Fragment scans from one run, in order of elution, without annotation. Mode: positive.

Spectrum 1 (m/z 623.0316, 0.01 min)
- 287.936	4
- 289.932	6
- 290.915	4
- 331.945	11
- 351.953	8
- 373.957	4
- 393.964	19
- 413.972	14
- 415.968	13
- 455.983	18
- 457.980	7
- 475.990	20
- 477.986	36
- 478.985	4
- 540.005	92
- 541.007	10
- 558.016	29
- 623.032	100

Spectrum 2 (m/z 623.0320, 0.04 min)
- 289.932	6
- 290.915	5
- 329.950	4
- 331.945	11
- 351.952	8
- 353.948	4
- 393.965	20
- 413.971	12
- 415.968	13
- 455.983	18
- 457.979	6
- 475.990	20
- 477.986	36
- 478.984	4
- 540.004	90
- 541.005	10
- 558.015	31
- 623.031	100

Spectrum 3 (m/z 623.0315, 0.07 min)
- 269.925	4
- 289.932	6
- 329.950	4
- 331.945	10
- 351.952	8
- 353.947	4
- 393.964	20
- 395.962	4
- 413.972	12
- 415.967	12
- 455.983	16
- 457.979	5
- 475.991	19
- 477.986	33
- 540.004	85
- 541.007	10
- 558.016	29
- 623.031	100

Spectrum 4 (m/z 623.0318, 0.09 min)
- 269.925	4
- 289.932	7
- 291.928	4
- 331.945	12
- 351.952	8
- 373.958	4
- 393.965	20
- 395.961	4
- 413.971	13
- 415.967	13
- 455.983	18
- 457.979	5
- 475.990	20
- 477.986	34
- 540.004	91
- 541.007	10
- 558.016	31
- 623.032	100

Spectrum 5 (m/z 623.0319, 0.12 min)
- 269.925	5
- 289.932	7
- 331.945	11
- 351.952	8
- 353.948	5
- 373.958	4
- 393.965	21
- 413.972	14
- 415.968	13
- 455.984	19
- 457.980	5
- 475.990	20
- 477.986	36
- 478.984	4
- 540.004	94
- 541.006	11
- 558.016	29
- 623.032	100

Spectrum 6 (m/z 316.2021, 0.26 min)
- 81.037	10
- 84.049	7
- 99.014	10
- 102.063	100
- 105.042	24
- 106.045	8
- 115.012	22
- 121.040	8
- 123.092	27
- 144.058	7
- 159.043	31
- 160.050	7
- 176.073	18
- 216.107	85
- 255.101	8
- 268.118	7
- 299.129	8
- 316.200	41

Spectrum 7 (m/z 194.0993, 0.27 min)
- 70.032	2
- 77.007	5
- 79.023	15
- 81.039	2
- 93.041	2
- 95.018	2
- 98.027	2
- 103.026	25
- 104.030	2
- 105.019	2
- 105.042	100
- 106.045	9
- 107.021	2
- 119.057	2
- 120.054	2
- 124.012	2
- 132.030	2
- 134.073	6

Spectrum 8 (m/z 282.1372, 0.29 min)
- 105.042	2
- 108.017	2
- 124.061	4
- 125.064	2
- 144.058	2
- 172.055	3
- 194.078	2
- 197.066	2
- 208.096	2
- 210.075	2
- 223.084	2
- 224.127	5
- 236.093	3
- 236.129	6
- 254.140	5
- 264.126	15
- 265.129	3
- 282.137	100

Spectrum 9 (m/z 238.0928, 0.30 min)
- 105.042	16
- 108.053	5
- 118.039	4
- 120.055	4
- 121.040	5
- 122.035	5
- 136.052	8
- 141.031	19
- 146.036	5
- 148.054	12
- 150.069	7
- 151.053	12
- 154.064	5
- 164.050	47
- 178.066	11
- 182.062	7
- 206.064	100
- 207.067	10

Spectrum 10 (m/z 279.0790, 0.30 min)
- 92.020	25
- 95.031	4
- 105.042	5
- 108.017	58
- 109.020	4
- 122.046	10
- 123.053	4
- 124.061	100
- 125.064	6
- 155.990	45
- 156.992	4
- 186.014	28
- 204.026	54
- 205.029	5
- 213.097	21
- 248.130	4
- 264.126	4
- 279.079	12

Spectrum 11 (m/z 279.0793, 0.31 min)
- 92.020	27
- 95.031	5
- 105.042	6
- 108.017	61
- 109.020	4
- 110.033	4
- 122.045	10
- 124.061	100
- 125.046	4
- 125.064	6
- 155.990	41
- 186.014	27
- 204.026	51
- 205.029	4
- 213.096	19
- 220.097	6
- 248.129	6
- 279.079	9

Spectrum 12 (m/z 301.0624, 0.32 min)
- 79.022	5
- 91.024	6
- 103.025	6
- 105.042	70
- 106.045	7
- 130.040	5
- 137.035	4
- 144.059	5
- 149.046	6
- 154.064	11
- 161.048	4
- 165.035	6
- 185.090	8
- 253.120	100
- 254.122	17
- 282.175	5
- 299.128	5
- 299.164	23

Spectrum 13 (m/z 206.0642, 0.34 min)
- 81.002	29
- 91.024	13
- 97.995	4
- 98.031	6
- 103.025	4
- 105.041	5
- 109.001	100
- 110.005	6
- 113.020	5
- 116.035	1
- 117.044	2
- 120.055	2
- 128.038	2
- 137.083	1
- 143.050	2
- 144.032	2
- 144.059	4
- 145.040	2

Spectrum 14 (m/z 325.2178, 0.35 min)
- 84.050	20
- 86.065	43
- 91.024	100
- 92.028	6
- 105.042	3
- 109.073	2
- 112.049	4
- 134.072	1
- 144.057	4
- 148.090	4
- 160.090	2
- 163.089	1
- 176.124	6
- 199.070	3
- 233.150	96
- 234.154	12
- 307.170	2
- 325.218	11

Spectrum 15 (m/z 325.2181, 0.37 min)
- 65.005	2
- 84.050	18
- 86.066	43
- 87.069	2
- 91.024	100
- 92.028	8
- 105.041	3
- 112.049	3
- 132.056	1
- 134.073	2
- 144.058	2
- 148.089	3
- 160.091	2
- 176.124	1
- 205.117	2
- 233.150	74
- 234.154	8
- 325.218	9

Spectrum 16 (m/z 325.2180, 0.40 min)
- 84.049	20
- 86.066	43
- 91.024	100
- 92.028	7
- 105.042	13
- 114.027	8
- 148.089	5
- 157.077	3
- 164.059	4
- 170.098	4
- 171.102	3
- 172.112	7
- 233.150	75
- 234.153	10
- 264.127	4
- 282.138	4
- 323.174	7
- 325.216	6

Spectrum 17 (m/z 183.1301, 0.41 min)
- 72.048	100
- 73.052	13
- 79.022	4
- 97.941	16
- 111.945	3
- 112.927	3
- 113.937	11
- 115.954	3
- 118.920	5
- 121.041	4
- 122.922	4
- 123.093	3
- 131.948	9
- 136.931	4
- 156.117	4

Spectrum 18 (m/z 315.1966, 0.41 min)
- 79.023	2
- 103.026	5
- 105.041	71
- 106.045	5
- 131.062	3
- 135.094	2
- 141.040	2
- 144.061	4
- 151.099	8
- 185.088	24
- 186.091	3
- 211.127	6
- 213.086	2
- 229.115	2
- 245.113	19
- 246.115	2
- 257.117	3
- 315.197	100

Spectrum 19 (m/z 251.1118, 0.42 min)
- 105.041	10
- 134.020	6
- 135.090	4
- 182.030	29
- 194.034	4
- 204.064	4
- 207.088	7
- 219.157	5
- 220.096	8
- 221.101	26
- 222.075	44
- 222.111	5
- 223.079	7
- 234.108	4
- 234.171	4
- 248.131	10
- 249.132	100
- 251.111	22

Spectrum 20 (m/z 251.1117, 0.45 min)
- 91.023	4
- 103.024	4
- 105.042	9
- 107.020	6
- 123.056	4
- 134.022	17
- 145.042	7
- 152.033	4
- 165.002	7
- 167.007	4
- 182.032	36
- 220.095	9
- 221.101	21
- 222.076	8
- 234.170	6
- 248.129	10
- 249.133	100
- 251.109	12

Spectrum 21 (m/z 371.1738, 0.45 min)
- 105.042	6
- 124.015	4
- 148.018	3
- 166.029	4
- 180.047	6
- 182.100	7
- 212.078	3
- 240.071	5
- 250.130	5
- 268.141	3
- 272.100	61
- 273.103	6
- 279.120	3
- 296.138	6
- 310.158	3
- 328.166	100
- 329.170	18
- 371.176	9

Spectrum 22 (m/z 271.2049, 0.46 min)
- 79.025	2
- 97.047	4
- 103.026	2
- 105.042	73
- 106.046	5
- 109.001	2
- 110.057	2
- 121.001	2
- 124.075	2
- 124.999	2
- 129.044	2
- 143.062	3
- 165.118	1
- 167.134	11
- 180.142	2
- 201.121	33
- 202.123	2
- 271.204	100

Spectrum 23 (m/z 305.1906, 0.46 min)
- 79.022	3
- 91.023	1
- 97.045	2
- 103.026	4
- 104.033	2
- 105.042	72
- 106.045	9
- 110.055	4
- 124.998	2
- 131.060	1
- 133.041	2
- 141.043	1
- 184.094	2
- 201.122	14
- 202.124	2
- 214.129	2
- 228.084	2
- 305.190	100

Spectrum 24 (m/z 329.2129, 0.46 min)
- 105.042	81
- 106.045	7
- 109.075	3
- 130.041	3
- 144.061	3
- 151.099	8
- 173.079	3
- 185.089	16
- 197.109	3
- 199.106	5
- 225.145	6
- 231.097	7
- 259.133	15
- 269.119	3
- 301.179	34
- 302.185	3
- 312.186	3
- 329.213	100

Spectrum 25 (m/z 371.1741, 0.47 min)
- 105.041	6
- 138.030	4
- 148.017	4
- 166.030	4
- 180.046	6
- 182.098	6
- 198.058	3
- 208.044	4
- 209.043	3
- 226.056	10
- 235.129	3
- 250.133	4
- 258.082	5
- 272.100	19
- 328.166	100
- 329.169	14
- 330.171	3
- 371.173	13

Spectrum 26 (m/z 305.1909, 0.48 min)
- 79.024	2
- 103.026	3
- 105.042	68
- 106.046	5
- 110.056	6
- 119.059	2
- 121.004	5
- 124.996	2
- 128.038	2
- 133.039	2
- 135.058	3
- 144.058	3
- 145.077	4
- 159.099	2
- 201.123	13
- 241.082	3
- 275.197	2
- 305.190	100

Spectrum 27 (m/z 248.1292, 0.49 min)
- 105.043	2
- 133.038	1
- 145.079	1
- 159.060	1
- 165.004	1
- 204.065	1
- 205.066	2
- 206.076	2
- 207.088	1
- 219.093	1
- 220.096	28
- 221.098	5
- 231.083	1
- 232.094	2
- 233.105	2
- 234.112	1
- 246.118	2
- 248.130	100

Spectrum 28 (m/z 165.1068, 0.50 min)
- 82.044	4
- 84.928	13
- 91.023	6
- 95.020	100
- 103.024	4
- 105.041	13
- 109.037	11
- 119.063	4
- 124.060	4

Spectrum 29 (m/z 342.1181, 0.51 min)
- 105.042	100
- 106.046	11
- 138.067	7
- 144.056	11
- 165.117	18
- 171.093	9
- 199.108	15
- 239.160	7
- 240.220	20
- 245.117	10
- 252.085	6
- 273.146	20
- 278.116	55
- 280.112	18
- 315.196	66
- 316.198	15
- 327.098	7
- 342.116	48

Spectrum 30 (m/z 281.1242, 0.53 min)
- 81.037	4
- 105.042	15
- 109.072	4
- 119.058	3
- 121.076	5
- 129.045	6
- 130.983	3
- 131.062	6
- 143.083	4
- 145.078	3
- 149.075	5
- 178.011	3
- 220.094	8
- 249.095	53
- 250.103	5
- 252.130	8
- 275.104	4
- 281.123	100

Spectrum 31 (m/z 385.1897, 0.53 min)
- 94.037	3
- 105.043	7
- 112.014	4
- 148.015	3
- 182.096	6
- 212.078	3
- 226.092	3
- 235.130	4
- 258.084	8
- 286.118	58
- 287.118	11
- 296.138	3
- 310.154	3
- 314.154	4
- 342.182	100
- 343.184	20
- 344.185	3
- 385.191	17

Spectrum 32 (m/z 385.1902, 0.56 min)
- 105.042	7
- 148.089	9
- 182.100	6
- 194.061	4
- 203.087	3
- 212.077	3
- 235.129	4
- 240.069	3
- 250.132	5
- 258.087	3
- 264.146	4
- 279.123	3
- 286.117	35
- 296.137	5
- 314.147	6
- 342.182	100
- 343.186	17
- 385.189	16

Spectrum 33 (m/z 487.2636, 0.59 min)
- 105.040	10
- 163.092	5
- 167.045	6
- 179.083	5
- 209.062	6
- 213.056	13
- 215.072	81
- 216.075	5
- 253.107	5
- 269.110	5
- 295.103	12
- 295.156	13
- 297.170	10
- 299.098	5
- 381.145	7
- 485.195	15
- 485.300	6
- 487.263	100

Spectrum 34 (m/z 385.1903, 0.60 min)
- 105.044	5
- 148.089	15
- 180.049	4
- 182.097	6
- 194.061	4
- 203.088	4
- 209.037	5
- 236.119	4
- 250.131	4
- 279.124	6
- 286.117	9
- 287.123	4
- 296.134	4
- 314.150	9
- 342.182	100
- 343.187	16
- 365.178	4
- 385.190	15

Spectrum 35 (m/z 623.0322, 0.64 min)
- 289.932	5
- 331.945	8
- 351.952	5
- 393.964	16
- 413.972	10
- 415.967	9
- 455.983	15
- 457.979	5
- 475.990	15
- 477.985	28
- 478.985	3
- 540.004	78
- 541.007	9
- 558.015	26
- 623.032	100

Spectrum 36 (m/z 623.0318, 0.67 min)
- 289.932	5
- 331.945	9
- 351.952	7
- 353.947	4
- 393.964	17
- 413.971	11
- 415.966	11
- 455.983	15
- 457.978	5
- 475.990	19
- 477.986	32
- 540.004	80
- 541.007	9
- 558.016	27
- 623.032	100

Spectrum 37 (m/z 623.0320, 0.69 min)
- 269.925	4
- 289.932	6
- 291.928	4
- 331.945	11
- 351.952	9
- 353.947	4
- 393.964	20
- 413.972	12
- 415.967	12
- 455.983	17
- 457.979	6
- 475.990	20
- 477.986	35
- 478.985	4
- 540.004	89
- 541.006	11
- 558.016	27
- 623.032	100

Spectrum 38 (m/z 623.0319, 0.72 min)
- 289.932	5
- 329.949	4
- 331.945	10
- 333.941	4
- 351.951	7
- 393.965	19
- 395.961	4
- 413.970	12
- 415.967	12
- 455.984	17
- 457.980	6
- 475.991	19
- 477.986	32
- 478.986	4
- 540.004	82
- 541.007	10
- 558.015	29
- 623.032	100

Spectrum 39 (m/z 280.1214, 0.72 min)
- 168.061	3
- 172.056	2
- 180.061	2
- 194.078	2
- 207.087	4
- 209.067	5
- 210.074	13
- 211.082	5
- 223.084	3
- 224.091	2
- 224.128	2
- 234.113	4
- 235.118	2
- 237.100	12
- 238.103	2
- 252.125	22
- 253.128	4
- 280.121	100

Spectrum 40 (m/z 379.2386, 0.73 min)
- 81.038	4
- 105.041	6
- 115.932	6
- 131.062	7
- 144.057	5
- 311.936	4
- 331.938	4
- 377.225	6
- 379.237	100

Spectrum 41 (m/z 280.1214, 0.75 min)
- 168.060	3
- 172.056	2
- 180.061	3
- 194.079	2
- 207.087	5
- 209.067	6
- 210.074	14
- 211.081	7
- 223.083	4
- 224.090	3
- 224.127	2
- 234.113	5
- 235.118	3
- 237.100	14
- 238.104	2
- 252.125	25
- 253.128	4
- 280.121	100

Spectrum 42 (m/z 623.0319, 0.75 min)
- 289.933	5
- 331.945	9
- 351.953	7
- 353.948	4
- 393.964	17
- 413.971	11
- 415.967	11
- 455.984	16
- 457.979	5
- 475.991	18
- 477.986	30
- 478.987	4
- 540.005	86
- 541.007	10
- 558.016	27
- 559.018	4
- 623.032	100

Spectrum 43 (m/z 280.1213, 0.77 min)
- 168.060	3
- 172.056	3
- 180.061	3
- 197.064	2
- 207.087	5
- 209.067	6
- 210.075	16
- 211.081	7
- 223.083	5
- 224.090	3
- 224.128	3
- 234.113	5
- 235.120	3
- 236.092	3
- 237.100	14
- 252.125	24
- 253.129	4
- 280.121	100

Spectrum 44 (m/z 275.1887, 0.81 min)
- 93.040	21
- 105.042	47
- 107.058	21
- 111.054	23
- 119.060	35
- 121.075	21
- 129.044	23
- 131.061	57
- 133.077	46
- 142.054	22
- 143.063	31
- 145.078	63
- 157.080	58
- 158.086	34
- 159.095	100
- 171.096	27
- 173.113	74
- 177.108	25

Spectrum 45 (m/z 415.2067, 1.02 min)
- 69.000	1
- 91.024	5
- 105.042	3
- 107.058	10
- 117.044	2
- 119.059	100
- 120.063	10
- 133.041	2
- 133.077	1
- 135.056	11
- 136.058	1
- 141.013	1
- 346.188	1

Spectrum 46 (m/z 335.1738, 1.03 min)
- 91.023	4
- 105.042	11
- 107.060	5
- 123.055	4
- 131.061	4
- 143.065	4
- 144.057	8
- 145.077	4
- 147.057	4
- 147.094	4
- 157.083	5
- 165.107	4
- 175.091	6
- 256.247	7
- 333.198	3
- 335.173	100

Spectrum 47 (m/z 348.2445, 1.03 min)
- 95.057	9
- 97.037	3
- 105.042	7
- 109.073	4
- 114.062	3
- 121.039	100
- 122.042	11
- 138.067	29
- 161.111	4
- 164.050	6
- 179.126	3
- 206.099	3
- 220.116	3
- 222.166	3
- 304.219	3
- 307.116	3
- 316.218	34
- 317.219	9

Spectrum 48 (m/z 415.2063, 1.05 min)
- 84.014	1
- 91.024	4
- 93.043	1
- 95.020	1
- 103.023	2
- 107.057	6
- 108.062	2
- 116.043	1
- 117.045	2
- 119.059	100
- 120.063	10
- 133.040	2
- 133.075	2
- 135.056	13
- 136.060	2
- 176.122	3
- 333.192	2
- 413.316	1

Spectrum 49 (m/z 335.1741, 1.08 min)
- 91.022	8
- 105.042	11
- 107.058	9
- 131.061	9
- 143.064	6
- 335.172	100

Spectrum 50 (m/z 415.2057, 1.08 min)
- 91.025	3
- 105.041	7
- 107.058	4
- 119.060	87
- 120.063	3
- 133.042	4
- 135.058	7
- 147.092	8
- 148.091	5
- 176.124	100
- 177.127	13
- 333.198	9

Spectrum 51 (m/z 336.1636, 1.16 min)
- 79.022	4
- 91.024	6
- 93.040	14
- 95.020	1
- 103.025	7
- 105.042	1
- 107.058	3
- 119.059	3
- 121.039	100
- 121.075	10
- 122.043	9
- 135.092	5
- 138.067	2
- 145.076	3
- 161.076	1
- 163.091	13
- 164.051	3
- 256.251	2

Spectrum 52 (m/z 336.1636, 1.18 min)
- 77.008	1
- 79.022	3
- 81.039	2
- 91.024	6
- 93.040	13
- 95.056	2
- 103.026	10
- 105.042	1
- 107.057	2
- 119.059	2
- 121.039	100
- 121.074	8
- 122.042	8
- 135.094	6
- 138.065	2
- 145.078	1
- 163.090	13
- 164.049	2

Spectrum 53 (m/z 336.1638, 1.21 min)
- 79.021	3
- 81.038	2
- 91.024	5
- 93.040	13
- 94.045	2
- 95.057	2
- 103.026	6
- 105.042	3
- 107.058	3
- 119.058	3
- 121.039	100
- 121.075	10
- 122.042	5
- 135.093	8
- 145.077	2
- 163.091	10
- 164.050	3
- 256.248	2

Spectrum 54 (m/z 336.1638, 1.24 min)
- 79.023	4
- 91.023	3
- 93.040	13
- 95.056	2
- 103.026	7
- 104.029	1
- 105.043	2
- 107.058	3
- 119.060	3
- 121.039	100
- 121.075	9
- 122.042	9
- 122.079	2
- 130.052	1
- 135.092	3
- 145.078	2
- 163.090	12
- 164.050	4

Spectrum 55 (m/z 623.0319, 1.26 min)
- 269.925	5
- 289.932	5
- 290.915	5
- 331.944	12
- 351.953	10
- 353.948	5
- 393.965	20
- 395.960	5
- 413.971	14
- 415.967	13
- 455.984	19
- 457.980	6
- 475.990	22
- 477.986	37
- 540.004	94
- 541.006	11
- 558.015	31
- 623.032	100

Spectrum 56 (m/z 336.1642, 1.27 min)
- 79.023	4
- 91.025	4
- 93.040	10
- 95.020	4
- 103.026	5
- 105.043	7
- 117.043	12
- 119.059	4
- 121.039	100
- 121.076	13
- 122.042	7
- 131.062	3
- 135.093	7
- 145.077	3
- 163.091	14
- 164.048	2
- 173.109	4
- 256.252	6

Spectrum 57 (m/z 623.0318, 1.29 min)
- 289.932	6
- 290.916	4
- 331.946	9
- 351.952	7
- 353.948	4
- 393.965	18
- 395.961	4
- 413.971	11
- 415.967	11
- 455.983	16
- 457.980	6
- 475.990	17
- 477.986	33
- 478.987	4
- 540.004	83
- 541.007	11
- 558.015	26
- 623.031	100

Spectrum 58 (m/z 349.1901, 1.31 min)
- 91.026	5
- 105.041	14
- 133.076	5
- 144.056	4
- 164.978	4
- 178.958	5
- 200.011	4
- 219.158	5
- 255.079	6
- 349.190	100

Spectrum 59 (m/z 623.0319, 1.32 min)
- 125.967	4
- 287.936	5
- 289.932	7
- 331.945	12
- 351.952	8
- 353.948	4
- 393.964	20
- 413.971	14
- 415.967	14
- 455.984	18
- 457.979	6
- 475.991	21
- 477.987	37
- 478.984	4
- 540.004	92
- 541.007	10
- 558.016	28
- 623.032	100

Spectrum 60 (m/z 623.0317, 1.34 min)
- 287.936	4
- 289.932	6
- 331.945	10
- 351.952	8
- 353.947	4
- 373.957	4
- 393.964	20
- 413.972	12
- 415.968	12
- 455.984	16
- 457.980	6
- 475.991	18
- 477.986	35
- 478.982	4
- 540.005	86
- 541.008	11
- 558.015	28
- 623.032	100

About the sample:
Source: Lyngbya sp.
Instrument: impact HD
Extract: dichloromethane-methanol (2:1)
Latitude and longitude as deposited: 5.89 N, 162.10 W
Material: cyanobacterial biomass
Setting: Palmyra Atoll
Data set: Moorena bouillonii extracts
Keywords: Cyanobacterium, Moorena bouillonii
